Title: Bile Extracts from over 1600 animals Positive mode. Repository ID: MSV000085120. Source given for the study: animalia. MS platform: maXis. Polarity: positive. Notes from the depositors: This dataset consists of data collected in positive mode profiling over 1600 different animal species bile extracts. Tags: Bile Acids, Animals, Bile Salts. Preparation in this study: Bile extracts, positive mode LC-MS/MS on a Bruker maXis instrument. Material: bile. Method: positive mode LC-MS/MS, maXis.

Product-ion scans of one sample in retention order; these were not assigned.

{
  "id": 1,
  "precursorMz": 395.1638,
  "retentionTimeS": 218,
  "peakList": [[169.1188, 100], [121.0627, 85], [141.1257, 79], [261.0876, 45], [151.1139, 43], [133.0979, 23], [109.1017, 22], [218.1515, 18], [275.0982, 17], [141.0154, 17], [120.0861, 14], [122.0662, 14], [123.0793, 13], [175.1196, 12]]
}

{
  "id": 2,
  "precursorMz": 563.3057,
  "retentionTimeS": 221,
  "peakList": [[160.0948, 100], [273.1782, 47], [301.1731, 25], [161.0962, 20], [263.1405, 19], [120.0817, 16], [561.3286, 13], [289.0983, 11], [239.1812, 10], [533.3710, 10], [170.0810, 10], [233.1653, 10], [311.1018, 10], [383.2603, 9]]
}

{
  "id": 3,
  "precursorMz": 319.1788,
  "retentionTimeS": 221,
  "peakList": [[319.1771, 100], [199.1222, 58], [121.0619, 56], [200.1264, 14], [317.1856, 11], [122.0669, 7], [160.0760, 6], [285.1604, 5], [258.1680, 5], [174.0769, 5], [271.1867, 5], [202.0746, 4], [134.0635, 4], [286.1539, 4]]
}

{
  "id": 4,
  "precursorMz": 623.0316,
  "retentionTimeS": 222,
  "peakList": [[540.0046, 100], [623.0336, 87], [477.9903, 40], [558.0163, 36], [393.9696, 27], [455.9895, 20], [475.9891, 18], [415.9737, 16], [331.9525, 15], [413.9792, 15], [541.0148, 11], [351.9568, 10], [457.9832, 8], [218.1005, 7]]
}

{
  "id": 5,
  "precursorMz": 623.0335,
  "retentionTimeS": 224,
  "peakList": [[540.0079, 100], [623.0313, 92], [477.9872, 35], [558.0208, 30], [393.9712, 24], [475.9953, 24], [455.9884, 19], [413.9741, 14], [415.9735, 14], [541.0091, 12], [331.9543, 11], [351.9621, 10], [457.9835, 7], [290.9257, 6]]
}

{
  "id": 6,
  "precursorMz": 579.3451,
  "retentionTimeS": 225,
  "peakList": [[579.3416, 100], [577.3035, 6], [535.3510, 5], [176.0917, 4], [199.1103, 4], [383.2117, 4], [212.0889, 4], [263.1344, 4], [116.0662, 4], [202.0857, 4], [253.1023, 4], [178.0967, 4], [241.1512, 4], [282.1356, 3]]
}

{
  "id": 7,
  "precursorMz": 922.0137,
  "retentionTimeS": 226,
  "peakList": [[922.0170, 100], [196.0895, 4], [141.0687, 4], [197.0821, 4], [341.1591, 4], [271.1104, 4], [435.2017, 4], [268.1507, 4], [385.1680, 4], [919.5320, 4], [445.2994, 4], [563.1718, 4], [181.0262, 3], [310.1657, 3]]
}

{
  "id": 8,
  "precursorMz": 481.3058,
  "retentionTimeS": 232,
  "peakList": [[481.3034, 100], [406.2692, 27], [388.2621, 6], [407.2737, 6], [121.0640, 3], [168.0801, 3], [406.1983, 3], [146.0952, 2], [389.2745, 2], [347.1278, 2], [195.1125, 2], [264.1342, 2], [463.2852, 2], [479.2780, 2]]
}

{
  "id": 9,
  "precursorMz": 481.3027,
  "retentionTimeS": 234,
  "peakList": [[481.3050, 100], [406.2756, 27], [156.0795, 14], [407.2757, 12], [479.2932, 6], [147.0822, 5], [335.1322, 5], [121.0637, 5], [179.0821, 5], [110.0726, 5], [120.0792, 5], [159.0991, 5], [169.0968, 4], [204.1019, 4]]
}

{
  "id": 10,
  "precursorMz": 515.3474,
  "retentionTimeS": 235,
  "peakList": [[515.3403, 100], [177.0542, 11], [512.3195, 8], [294.1727, 7], [302.2131, 7], [145.1013, 7], [241.1442, 6], [284.1893, 6], [321.1108, 5], [121.0545, 5], [297.1478, 5], [214.1187, 5], [513.2417, 5], [513.3041, 5]]
}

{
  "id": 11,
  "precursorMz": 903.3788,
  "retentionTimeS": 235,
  "peakList": [[463.1857, 100], [464.1796, 38], [463.1288, 14], [323.1316, 8], [901.3240, 8], [177.0500, 7], [207.0409, 7], [444.2308, 7], [191.1769, 7], [159.0322, 6], [479.1634, 6], [128.0706, 6], [222.1179, 6], [306.0783, 6]]
}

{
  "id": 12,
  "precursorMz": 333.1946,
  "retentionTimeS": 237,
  "peakList": [[333.1945, 100], [213.1364, 42], [121.0637, 17], [212.1282, 10], [214.1425, 5], [202.0996, 4], [158.0949, 4], [331.1906, 3], [215.0935, 3], [200.0624, 3], [241.1460, 3], [253.2010, 3], [213.0705, 3], [114.0951, 3]]
}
